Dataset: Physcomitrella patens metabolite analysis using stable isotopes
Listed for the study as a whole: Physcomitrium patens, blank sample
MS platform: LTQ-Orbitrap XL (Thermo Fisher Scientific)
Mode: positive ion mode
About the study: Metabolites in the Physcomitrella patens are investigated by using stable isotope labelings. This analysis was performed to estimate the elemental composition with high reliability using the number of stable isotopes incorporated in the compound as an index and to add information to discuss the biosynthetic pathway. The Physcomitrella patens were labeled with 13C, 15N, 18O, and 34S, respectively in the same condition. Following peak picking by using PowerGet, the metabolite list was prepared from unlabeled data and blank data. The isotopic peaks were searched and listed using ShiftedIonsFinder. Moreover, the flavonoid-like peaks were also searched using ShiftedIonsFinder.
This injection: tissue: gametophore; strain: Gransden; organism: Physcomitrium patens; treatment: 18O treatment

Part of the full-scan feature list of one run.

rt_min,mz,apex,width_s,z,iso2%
9.87,250.062,2.0e4,9,-,-
9.87,739.250,1.9e4,7,-,-
9.87,554.056,1.9e4,9,-,-
9.87,220.118,1.8e4,9,-,-
9.87,505.176,1.7e4,9,-,-
9.87,259.093,1.5e4,7,-,-
9.87,418.134,1.5e4,9,-,-
9.87,217.106,1.5e4,9,-,-
9.87,685.183,1.5e4,11,-,-
9.87,828.790,1.4e4,9,-,-
9.90,663.198,6.8e4,14,1,-
9.90,119.107,6.2e4,48,-,-
9.90,566.165,4.1e4,12,1,-
9.90,982.330,3.9e4,9,2,-
9.90,909.816,2.2e4,9,2,-
9.90,990.843,1.8e4,9,-,-
9.90,131.034,1.7e4,9,-,-
9.90,918.330,1.7e4,9,2,-
9.90,842.277,1.6e4,9,-,-
9.90,354.140,1.5e4,7,-,-
9.94,680.224,6.1e4,14,1,-
10.03,182.985,8.9e4,32,-,-
10.03,175.024,6.7e4,13,1,-
10.08,107.070,5.1e4,10,-,-
10.08,346.125,2.0e4,13,-,-
10.08,691.289,1.4e4,15,1,-
10.11,337.975,6.8e4,18,1,-
10.11,287.980,6.3e4,18,1,7
10.11,437.973,3.8e4,12,-,-
10.11,215.016,3.3e4,12,-,-
10.11,147.029,2.8e4,10,-,-
10.11,262.998,2.8e4,18,-,-
10.11,291.951,2.8e4,18,-,-
10.11,438.981,2.6e4,12,-,-
10.11,242.983,2.2e4,18,-,-
10.11,309.022,2.1e4,15,-,-
10.11,230.990,2.0e4,12,-,-
10.11,409.019,2.0e4,12,-,-
10.11,238.092,1.6e4,15,-,-
10.15,278.573,1.2e5,15,2,-
10.15,256.129,1.1e5,15,1,6
10.15,124.097,3.1e4,12,-,-
10.15,279.575,2.2e4,15,2,-
10.20,276.101,3.1e4,68,1,-
10.24,240.079,2.4e4,16,-,-
10.33,141.959,1.1e5,19,1,-
10.33,182.985,9.8e4,16,-,-
10.33,158.003,8.7e4,16,-,-
10.42,172.170,1.8e4,345,-,-
10.46,314.145,7.0e4,16,1,19
10.46,135.065,2.3e4,13,-,-
10.50,158.003,8.7e4,29,-,-
10.50,283.135,2.1e4,21,-,-
10.55,171.149,1.1e5,42,-,-
10.55,182.985,9.9e4,29,-,-
10.55,227.035,5.4e4,244,-,-
10.59,141.959,1.1e5,37,-,-
10.59,119.107,5.7e4,19,-,-
10.68,170.081,7.0e4,16,1,-
10.68,202.180,6.3e4,8,1,-
10.77,119.107,6.0e4,11,-,-
10.77,292.133,1.9e4,13,-,-
10.77,245.045,1.8e4,160,-,-
10.77,348.140,1.5e4,16,1,-
10.86,149.045,4.1e4,213,-,-
10.86,154.159,1.9e4,298,-,-
10.90,283.102,3.5e4,13,-,-
10.90,121.050,3.2e4,13,-,-
10.90,305.084,1.8e4,13,-,-
10.94,328.160,4.7e4,13,1,-
10.94,209.024,1.8e4,37,-,-
10.94,274.176,1.5e4,13,-,-
10.99,141.959,9.6e4,11,-,-
11.17,237.977,1.9e4,147,-,-
11.21,613.159,4.1e4,18,1,29
11.25,578.230,1.5e4,15,1,-
11.29,141.959,1.1e5,60,-,-
11.29,518.172,5.1e4,15,1,-
11.29,177.039,1.9e4,15,-,-
11.29,339.092,1.7e4,18,1,-
11.33,119.107,6.0e4,21,-,-
11.33,284.134,1.7e4,31,1,16
11.51,358.134,3.0e4,16,1,-
11.60,195.088,9.5e4,167,-,-
11.60,680.224,2.9e4,34,1,-
11.60,283.135,1.6e4,13,-,-
11.68,282.119,3.9e4,13,-,-
11.68,563.231,3.3e4,13,1,-
11.68,274.176,1.9e4,18,-,-
11.73,132.102,3.3e4,8,-,-
11.73,251.124,1.6e4,62,-,-
11.81,326.149,5.0e4,13,3,-
11.81,842.277,2.3e4,28,1,10
11.81,432.173,1.4e4,10,-,-
11.86,535.188,1.1e5,13,1,-
11.86,119.107,6.1e4,119,-,-
11.90,158.003,9.4e4,65,-,-
11.90,170.081,4.4e4,10,-,-
11.94,182.081,1.4e5,8,-,-
11.99,245.077,2.5e4,10,-,-
12.03,276.101,1.4e5,12,1,4
12.03,247.129,3.5e4,12,-,-
12.03,165.055,2.7e4,12,-,-
12.03,190.071,2.4e4,15,-,-
12.03,825.251,2.1e4,28,1,-
12.07,356.137,3.2e4,10,-,-
12.07,369.163,2.3e4,12,3,-
12.11,171.149,1.1e5,71,-,-
12.11,284.134,1.1e5,10,1,15
12.11,475.191,6.6e4,10,2,-
12.11,138.091,5.3e4,10,-,-
12.11,105.055,2.9e4,10,-,-
12.11,312.165,1.7e4,10,-,-
12.11,267.108,1.4e4,10,-,-
12.15,121.065,9.8e4,7,-,-
12.15,663.198,9.7e4,9,1,-
12.15,187.135,7.2e4,9,-,-
12.15,515.111,5.2e4,9,1,19
12.15,343.094,4.1e4,9,-,-
12.15,382.134,3.9e4,14,-,-
12.19,402.161,4.5e4,14,1,-
12.19,666.283,3.5e4,12,1,-
12.19,314.145,3.1e4,12,-,-
12.23,241.155,4.7e4,36,1,-
12.30,187.135,1.3e5,14,2,-
12.30,373.263,1.0e5,18,1,14
12.30,274.176,9.4e4,9,1,-
12.30,197.147,2.7e4,13,2,-
12.30,305.001,2.2e4,13,-,-
12.30,177.647,1.8e4,16,-,-
12.30,188.137,1.5e4,18,-,-
12.34,165.055,7.5e4,7,-,-
12.34,442.119,1.9e4,11,-,-
12.34,202.636,1.6e4,14,-,-
12.34,182.084,1.4e4,9,2,-
12.38,158.003,9.0e4,33,-,-
12.38,156.144,3.8e4,14,2,-
12.38,136.076,3.5e4,9,-,-
12.38,664.231,2.5e4,12,1,-
12.42,311.281,4.0e4,14,1,-
12.42,309.111,1.6e4,9,-,-
12.42,392.166,1.6e4,12,-,-
12.46,171.149,1.1e5,14,-,-
12.46,311.134,3.4e4,12,-,-
12.46,149.081,2.1e4,10,-,-
12.46,196.140,2.0e4,7,-,-
12.50,382.134,7.9e4,9,1,-
12.50,111.020,5.2e4,16,-,-
12.50,233.983,3.9e4,125,-,-
12.50,250.991,2.6e4,16,-,-
12.50,260.975,2.3e4,199,-,-
12.50,328.160,2.3e4,12,-,-
12.50,184.986,2.2e4,9,-,-
12.50,112.018,1.8e4,9,-,-
12.57,294.118,5.0e4,11,1,-
12.57,149.136,4.8e4,11,-,-
12.61,171.149,1.2e5,13,-,-
12.61,297.265,5.4e4,13,1,-
12.61,510.195,5.4e4,25,1,9
12.61,268.104,4.2e4,8,-,-
12.61,132.099,2.8e4,9,-,-
12.61,138.094,2.6e4,8,-,-
12.61,132.105,2.3e4,11,-,-
12.61,181.134,2.0e4,13,-,-
12.61,431.202,1.7e4,8,-,-
12.61,328.124,1.4e4,11,-,-
12.61,497.198,1.4e4,11,-,-
12.61,138.088,1.4e4,15,-,-
12.64,423.243,6.1e4,11,1,21
12.64,442.119,3.9e4,8,1,-
12.64,361.260,3.7e4,8,1,-
12.64,274.176,3.6e4,8,-,-
12.64,528.368,2.3e4,13,1,-
12.64,180.126,2.1e4,13,2,-
12.64,448.127,2.1e4,11,1,-
12.64,650.299,1.7e4,18,1,-
12.64,425.093,1.5e4,13,-,-
12.68,182.985,1.2e5,9,-,-
12.68,212.125,1.1e5,37,2,-
12.68,138.093,5.6e4,11,-,-
12.68,189.131,2.0e4,11,-,-
12.68,377.255,1.8e4,9,-,-
12.75,188.092,2.2e4,12,-,-
12.75,197.147,2.0e4,7,-,-
12.75,350.145,1.7e4,12,-,-
12.79,344.098,2.3e4,10,-,-
12.79,223.064,1.8e4,222,-,-
12.79,194.118,1.5e4,12,-,-
12.83,171.149,1.1e5,17,-,-
12.83,373.263,7.9e4,13,1,10
12.83,255.601,4.2e4,30,-,-
12.83,428.122,3.5e4,21,1,-
12.83,177.647,2.1e4,8,-,-
12.83,202.636,1.5e4,10,-,-
12.88,187.135,1.4e5,13,2,-
12.88,182.985,1.2e5,13,-,-
12.88,195.088,8.0e4,15,-,-
12.88,328.160,3.2e4,17,1,-
12.88,261.145,2.2e4,10,-,-
12.88,149.081,1.7e4,19,-,-
